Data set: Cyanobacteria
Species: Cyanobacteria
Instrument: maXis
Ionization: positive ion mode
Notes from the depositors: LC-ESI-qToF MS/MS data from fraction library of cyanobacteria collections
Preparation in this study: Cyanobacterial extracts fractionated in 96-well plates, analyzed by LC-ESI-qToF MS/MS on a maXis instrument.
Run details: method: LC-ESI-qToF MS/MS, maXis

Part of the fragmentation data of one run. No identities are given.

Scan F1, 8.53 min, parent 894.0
133.0 56
141.0 48
211.2 64
226.6 60
226.9 51
226.9 100
291.0 59
344.9 58
381.2 56
432.9 55
451.3 58
467.3 52
499.3 58
513.8 49
553.3 52
554.3 49
567.3 56
602.7 51
649.4 70
658.8 55
696.4 56
701.1 51
719.8 55
723.4 51
794.3 48
799.6 56
819.7 62
823.5 41
827.9 51
846.0 51
851.6 77
894.4 48

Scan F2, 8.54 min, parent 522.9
250.9 6
270.3 6
389.2 9
406.7 6
425.2 8
449.8 6
461.3 8
481.0 9
481.4 6
498.5 7
505.4 7
519.3 8
520.5 6
520.6 13
521.2 8
521.3 7
522.6 100

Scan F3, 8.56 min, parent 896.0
210.1 21
227.0 43
287.2 23
289.0 23
316.2 22
439.0 21
469.3 32
480.3 20
487.0 22
501.3 19
526.2 18
552.3 30
565.4 22
596.4 38
597.4 22
627.8 21
643.8 23
696.4 71
696.5 19
697.4 30
698.4 32
792.8 22
823.5 43
824.5 39
837.9 24
893.6 100
893.7 25
893.9 21

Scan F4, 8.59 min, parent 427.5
142.5 5
177.6 7
185.1 5
219.2 5
220.9 7
221.2 7
226.9 10
239.0 6
251.1 7
263.1 5
288.9 10
289.9 6
317.7 5
349.7 6
384.2 6
393.7 6
416.2 7
425.3 100
425.3 5
427.2 5
427.3 19

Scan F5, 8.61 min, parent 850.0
159.0 56
159.0 65
185.1 49
185.2 65
226.9 100
281.1 78
304.9 49
305.9 46
355.2 49
358.9 46
371.2 52
424.9 44
459.4 47
480.8 47
522.6 52
567.2 57
573.7 56
575.9 47
608.8 48
640.2 61
645.0 53
704.5 52
710.4 58
722.2 63
777.8 52
808.0 49
845.8 46
847.5 38
847.7 62

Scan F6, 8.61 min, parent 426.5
128.0 18
140.9 12
157.0 16
182.2 17
221.0 13
248.1 19
266.9 18
273.5 13
286.2 16
287.2 13
288.9 25
292.9 14
314.8 12
340.3 16
347.3 13
350.1 16
362.7 15
379.2 14
381.3 17
387.2 17
409.3 15
409.3 15
415.8 15
424.4 12
426.3 100

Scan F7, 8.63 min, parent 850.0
91.0 29
167.7 32
185.2 30
201.1 36
226.9 100
229.5 30
266.0 42
267.6 45
271.0 33
278.1 35
309.1 28
440.9 31
489.2 28
489.3 30
492.5 32
497.8 45
507.9 28
560.2 40
571.4 29
582.4 31
587.0 40
627.2 33
677.9 34
699.3 31
704.7 29
717.3 34
781.5 29
784.3 41
799.7 44
819.5 38
825.2 33
826.8 35
845.6 33
846.5 33
846.6 31
847.5 53

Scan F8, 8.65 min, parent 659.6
88.9 4
99.6 5
117.1 4
160.0 4
207.0 4
208.1 3
220.9 5
226.9 4
242.9 4
273.2 4
278.2 4
339.3 33
340.1 4
340.3 43
343.2 4
356.9 4
403.2 3
413.3 4
457.9 3
502.0 3
507.2 4
510.8 4
524.8 4
546.3 5
554.3 5
585.7 4
625.4 5
628.4 4
633.3 4
656.2 4
657.4 6
657.4 4
657.5 4
659.3 100
659.4 5
659.4 4

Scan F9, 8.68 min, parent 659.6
128.5 6
160.6 7
186.1 5
188.1 5
196.0 6
213.1 4
220.9 5
227.0 4
256.9 4
283.2 4
321.9 4
324.9 5
339.3 100
340.3 68
341.3 12
345.2 5
347.2 7
347.2 5
375.2 4
402.2 5
421.0 4
495.3 4
615.1 4
620.1 4
638.6 5
655.9 4
657.4 3
659.3 24
659.5 4

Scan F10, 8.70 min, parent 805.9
146.1 4
186.2 3
201.1 3
211.1 4
224.1 4
227.0 3
235.1 4
269.2 3
273.1 3
298.9 4
339.3 3
373.2 4
398.9 4
413.3 3
424.9 3
432.2 4
486.8 3
491.1 3
491.3 3
514.9 4
531.1 3
598.4 3
630.7 4
716.8 3
770.9 3
802.6 4
802.8 4
803.5 3
804.1 3
805.5 100

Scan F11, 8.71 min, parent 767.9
118.0 5
159.0 8
220.9 4
227.0 6
246.9 5
282.9 6
339.3 21
353.2 5
359.0 5
368.1 6
385.2 5
390.2 5
419.2 5
421.3 6
430.9 5
431.2 4
439.2 4
453.3 4
453.3 5
456.3 5
498.9 12
499.8 5
523.6 4
531.3 5
566.9 10
630.9 5
634.9 5
671.8 5
712.4 4
723.5 8
724.5 3
726.2 5
726.6 6
752.5 5
765.5 3
767.5 100

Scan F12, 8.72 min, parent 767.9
126.0 3
157.1 4
159.0 5
226.9 10
227.0 5
242.9 4
337.2 4
339.3 11
354.8 4
362.9 3
364.0 4
387.0 4
398.3 4
408.8 3
418.9 3
424.9 6
430.9 4
431.9 5
450.3 3
451.3 4
452.2 4
459.3 5
492.9 3
537.2 4
560.9 5
634.9 7
687.2 4
700.6 4
714.8 4
723.5 12
734.5 4
753.5 3
765.4 3
765.5 7
766.0 4
767.5 100

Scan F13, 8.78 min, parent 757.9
109.1 10
166.2 8
185.2 17
186.2 8
205.1 9
216.1 8
227.0 19
262.9 14
286.9 11
337.0 8
353.3 8
362.9 10
391.2 6
432.2 10
498.9 8
540.5 8
569.7 7
640.8 9
644.4 9
645.4 7
656.8 8
673.4 10
697.4 11
739.5 5
740.5 8
753.3 11
754.2 8
755.5 40
755.5 10
757.5 100

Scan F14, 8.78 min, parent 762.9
221.1 11
227.0 9
244.2 11
263.1 13
288.9 15
323.1 13
340.3 10
427.4 9
430.9 11
434.2 9
437.2 10
443.3 14
449.3 12
457.3 12
492.9 11
494.6 14
525.1 10
554.9 12
560.9 8
568.8 10
589.4 10
607.4 11
722.3 7
741.5 11
751.9 13
757.0 11
758.5 8
759.5 15
760.5 16
761.1 7
762.5 100
762.8 12

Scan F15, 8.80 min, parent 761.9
159.0 2
220.9 2
226.9 8
253.9 2
273.1 2
276.9 2
326.3 2
334.1 2
339.3 2
391.2 3
420.9 2
424.9 3
425.1 2
447.3 2
482.4 2
492.9 3
512.8 2
555.3 2
582.8 2
590.8 2
603.4 2
629.9 2
644.8 2
656.7 2
691.3 2
691.4 2
696.9 2
698.0 2
736.7 2
743.4 2
757.5 3
758.4 2
758.5 11
759.5 7
759.7 2
761.5 100

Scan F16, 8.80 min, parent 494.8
159.0 7
213.6 6
220.0 6
227.0 5
235.1 7
239.9 8
253.1 6
270.3 11
288.9 12
336.5 6
388.8 7
396.2 6
412.3 7
425.1 6
434.7 6
453.0 8
453.3 7
457.2 5
492.5 7
493.2 7
494.5 6
494.6 100

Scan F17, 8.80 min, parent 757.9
91.0 8
150.2 11
185.2 23
213.1 10
228.9 9
236.9 7
288.9 9
289.9 9
351.5 7
362.9 8
369.1 7
391.2 9
413.1 7
418.9 9
445.2 7
459.2 7
485.2 7
556.6 9
562.7 7
595.4 8
630.8 8
645.4 7
676.4 8
714.8 7
733.6 8
739.5 8
755.5 28
756.2 7
757.5 100

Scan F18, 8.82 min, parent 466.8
123.1 3
125.6 3
186.0 3
186.1 4
225.4 5
229.1 4
242.3 6
259.4 3
262.9 3
271.3 3
308.2 3
349.2 3
353.3 3
357.1 4
358.1 3
368.2 3
379.6 3
391.2 3
394.1 4
400.9 3
404.7 4
424.3 3
426.2 3
433.4 3
440.2 3
447.3 3
449.3 3
462.9 3
463.8 3
464.3 3
464.5 2
466.5 3
466.5 100
466.8 7

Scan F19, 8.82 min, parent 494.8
91.0 5
135.0 6
159.0 4
177.1 5
226.9 10
237.1 4
242.3 5
243.3 4
258.9 4
276.8 4
288.9 9
296.1 4
307.1 5
360.3 4
362.9 4
393.9 5
449.3 5
453.3 9
471.3 5
492.3 5
492.3 3
492.5 4
493.3 4
494.6 100
495.1 3

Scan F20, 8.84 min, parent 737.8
159.0 21
185.2 25
207.1 35
226.9 100
249.4 40
297.0 33
299.3 27
301.2 27
304.0 28
315.5 29
323.2 27
326.1 30
335.2 26
362.9 31
363.2 34
373.2 26
391.3 32
427.0 36
430.9 25
472.3 30
531.9 32
536.4 30
571.3 43
625.4 30
671.4 30
721.5 27
723.5 25
723.5 20
734.4 25
735.5 51
737.5 70

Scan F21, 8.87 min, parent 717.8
117.1 6
125.1 6
161.4 5
163.0 6
204.6 7
227.0 11
277.2 5
294.1 6
302.1 6
320.9 6
342.2 6
343.1 7
380.2 9
388.3 6
391.2 7
404.9 8
416.9 5
430.9 6
447.9 9
451.2 6
466.5 8
483.4 7
494.6 6
495.6 7
512.8 6
522.6 7
555.9 6
559.3 6
578.9 7
579.9 7
664.5 6
686.9 6
714.5 9
715.3 6
715.7 6
717.5 100

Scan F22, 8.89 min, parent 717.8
160.0 2
191.0 2
223.1 2
226.9 5
242.9 2
261.0 2
289.2 2
350.3 3
362.9 2
376.9 2
382.1 2
388.9 2
389.2 2
395.2 2
430.9 4
446.9 2
447.9 2
474.9 2
485.9 2
488.3 2
497.4 2
516.9 2
545.2 2
580.4 2
584.8 2
608.8 3
609.4 2
611.4 2
674.3 2
674.9 2
695.8 2
699.5 2
700.5 2
708.9 2
714.4 2
717.5 100

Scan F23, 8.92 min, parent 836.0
199.0 23
262.1 20
265.8 24
290.2 39
298.2 21
301.2 36
309.2 24
369.2 19
383.2 21
384.3 23
385.2 20
387.2 57
388.2 21
418.2 37
426.9 26
440.3 24
468.3 19
492.9 20
520.3 30
526.3 100
527.3 43
540.3 21
568.4 34
578.4 22
628.8 20
641.4 19
674.4 24
678.0 24
696.5 64
767.5 19
770.6 20
771.5 32
785.0 21
803.5 23
833.6 21
836.3 22

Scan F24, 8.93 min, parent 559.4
143.0 7
193.5 8
219.7 7
288.2 7
299.1 7
301.2 100
302.2 32
305.2 8
313.2 10
342.2 9
374.1 9
402.2 7
425.1 7
492.1 14
492.4 10
517.2 9
539.4 8
542.4 7
557.4 7
559.1 25
559.3 6
559.4 9
559.6 5

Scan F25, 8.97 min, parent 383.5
100.9 5
153.1 6
196.1 6
229.1 7
251.1 6
255.1 6
257.2 6
278.6 6
295.2 14
297.2 5
301.1 5
301.2 7
303.2 6
304.8 5
307.9 5
313.2 11
314.2 4
324.7 7
325.1 5
331.2 7
332.2 6
340.8 7
360.2 6
363.2 4
366.3 6
381.3 14
383.2 4
383.3 13
383.3 100
383.4 5

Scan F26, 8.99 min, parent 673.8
60.2 3
141.0 4
159.0 2
200.9 3
217.2 3
226.9 3
228.0 3
245.1 2
320.3 3
355.2 3
361.1 2
362.9 3
362.9 3
398.9 2
399.9 3
404.9 3
412.0 2
430.0 3
466.5 3
469.9 2
475.6 3
507.5 3
533.4 4
537.7 2
559.3 2
561.0 3
565.3 3
579.4 3
610.6 3
611.1 3
658.1 2
669.0 3
670.5 2
671.4 4
673.4 100
673.8 2

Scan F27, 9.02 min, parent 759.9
129.0 9
184.1 8
216.9 9
226.9 16
230.9 10
295.0 8
311.9 8
313.2 8
337.1 11
339.3 8
350.9 9
362.9 11
387.8 8
424.9 12
435.1 8
447.9 8
491.3 9
514.8 8
522.0 9
536.3 9
554.9 8
557.1 8
621.7 9
622.9 8
681.6 8
689.4 8
691.5 10
702.9 9
744.9 8
756.5 8
757.0 8
757.3 10
757.5 53
758.2 8
759.5 100
759.6 9

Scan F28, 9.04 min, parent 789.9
159.0 4
214.8 5
227.0 9
298.9 4
333.0 4
352.9 4
367.8 4
428.9 3
446.3 3
447.9 4
462.8 4
467.4 5
471.3 3
490.3 3
564.4 4
607.2 4
633.7 3
634.9 3
635.3 4
654.8 3
695.8 3
699.3 4
704.4 3
718.0 4
718.9 3
725.6 4
757.5 4
763.5 4
786.5 3
786.5 3
787.4 4
787.6 11
789.5 100
790.1 4

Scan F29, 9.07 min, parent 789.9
107.0 4
135.0 4
159.0 4
220.9 5
226.9 5
256.1 4
314.9 3
349.2 3
363.9 3
405.1 3
430.8 4
430.9 4
434.5 3
446.2 3
447.9 5
450.3 3
452.9 3
463.2 3
467.4 4
471.4 3
499.0 5
517.4 4
521.8 3
522.6 3
561.8 4
701.4 3
713.7 4
715.4 4
737.8 3
741.5 4
768.4 3
786.5 3
786.6 4
787.5 9
788.4 4
789.5 100

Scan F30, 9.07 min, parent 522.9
106.9 3
107.9 5
133.1 5
184.9 4
205.0 4
249.9 5
270.3 3
271.3 3
285.7 4
334.6 3
350.0 4
359.2 3
383.1 3
390.2 4
397.7 3
443.2 4
448.5 4
458.9 3
471.8 3
484.3 4
498.3 4
504.9 3
520.4 4
520.6 2
522.5 3
522.6 100

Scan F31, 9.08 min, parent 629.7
111.0 5
145.7 5
154.9 6
159.0 9
206.9 6
226.9 5
228.0 5
235.1 5
262.2 5
275.1 5
288.9 13
289.9 6
349.2 6
357.1 5
362.9 6
371.2 5
396.2 5
402.7 8
424.9 4
428.9 6
430.9 6
435.3 6
445.3 5
461.4 5
471.2 5
471.3 6
486.2 5
496.7 6
519.6 5
566.4 6
629.4 100
629.5 6

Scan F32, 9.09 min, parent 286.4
83.5 3
84.6 3
85.3 2
110.7 2
123.1 3
127.2 2
128.1 3
146.1 3
147.1 2
149.1 2
158.1 2
179.7 2
184.9 2
186.2 3
207.1 2
220.9 6
222.0 3
234.1 2
242.6 3
242.8 2
245.9 2
246.9 2
248.1 3
252.1 3
256.7 2
261.9 2
264.7 3
268.3 2
268.3 3
269.2 2
274.7 3
284.1 3
284.3 83
284.4 2
284.8 2
286.3 100

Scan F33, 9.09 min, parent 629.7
105.4 5
153.1 4
159.0 6
185.1 5
220.9 4
282.9 6
288.9 3
306.8 4
346.9 5
347.2 4
362.9 4
372.8 4
398.7 5
424.9 4
428.9 4
430.9 5
462.9 4
471.3 3
471.3 4
483.8 5
486.3 4
519.1 4
538.0 4
561.3 4
572.8 4
587.5 4
627.3 4
627.6 3
629.4 100
629.5 6

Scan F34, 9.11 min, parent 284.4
94.2 1
102.1 1
109.1 1
110.9 1
112.1 1
114.1 1
133.1 1
139.1 1
149.1 1
149.1 1
167.1 1
169.0 1
181.2 1
185.1 1
186.2 1
186.9 1
195.1 1
202.9 1
222.8 1
223.2 1
236.2 1
239.1 1
239.8 1
244.3 1
247.2 1
250.2 1
261.2 1
265.3 1
268.3 1
269.2 1
282.3 1
284.2 1
284.3 100
284.8 1

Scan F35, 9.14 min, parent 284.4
58.9 2
76.9 2
92.9 2
96.1 2
100.1 3
102.1 2
107.4 2
127.1 2
135.1 2
140.1 2
143.6 2
146.6 2
147.3 2
150.1 2
151.8 2
153.1 2
169.3 2
178.2 2
199.1 2
201.9 2
202.6 2
211.8 2
212.0 2
214.2 2
225.2 2
227.3 2
241.9 2
242.3 2
242.6 2
247.2 2
247.2 2
264.8 2
268.3 2
269.2 2
282.3 3
284.3 100

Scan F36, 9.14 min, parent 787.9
106.9 8
200.9 8
218.9 7
226.9 5
257.0 8
287.0 8
330.9 7
362.9 8
372.2 9
391.3 14
392.3 7
419.2 17
420.2 7
421.3 7
456.8 7
466.5 8
501.1 8
507.1 7
508.6 7
546.1 7
555.4 8
649.3 7
761.3 9
769.5 7
784.5 7
785.5 13
786.2 7
787.5 100

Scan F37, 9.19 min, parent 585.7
130.8 3
159.0 3
226.9 8
243.9 4
283.3 3
373.8 4
379.9 3
384.6 4
406.2 4
427.3 3
441.7 3
451.8 3
491.9 3
517.1 3
518.1 3
520.2 3
520.9 3
521.8 3
523.7 3
532.4 4
539.7 3
540.9 3
545.3 3
548.3 3
549.0 3
564.6 4
573.7 3
583.3 3
583.4 3
583.4 3
583.9 3
585.3 4
585.4 100
585.5 4
585.6 3
585.7 3

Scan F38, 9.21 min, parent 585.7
159.0 3
184.9 4
195.1 4
212.1 4
226.9 4
301.6 4
310.9 3
349.6 4
358.2 4
362.9 3
365.2 4
380.9 3
382.3 4
394.0 3
397.1 4
430.9 3
437.5 4
447.9 4
449.9 3
457.4 3
483.3 5
512.6 3
513.4 4
518.3 4
521.1 4
523.4 3
533.9 4
566.3 4
569.5 4
571.9 4
582.1 4
582.4 8
583.3 3
583.4 5
583.9 4
585.4 100

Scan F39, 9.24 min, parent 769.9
121.3 1
135.1 1
159.1 1
163.1 1
216.9 1
226.9 5
228.0 1
287.1 1
301.7 1
303.2 1
319.2 1
341.0 1
362.9 2
375.3 1
381.3 1
413.3 2
430.9 2
435.1 1
496.9 1
498.9 2
499.9 3
546.4 1
564.8 1
566.9 2
634.9 1
642.4 1
673.2 1
725.5 5
727.4 1
763.4 1
764.6 1
765.5 1
766.5 2
767.5 4
769.5 100
769.7 1

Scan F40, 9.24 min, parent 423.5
109.9 9
140.6 8
181.1 8
191.6 8
196.1 12
220.9 9
224.7 9
229.2 9
255.4 10
288.9 6
288.9 9
329.2 9
336.2 11
343.1 10
357.1 14
359.1 9
367.2 8
368.6 10
369.5 10
380.9 11
382.8 8
392.5 9
406.8 9
421.2 18
421.3 6
423.2 7
423.3 100
423.9 8
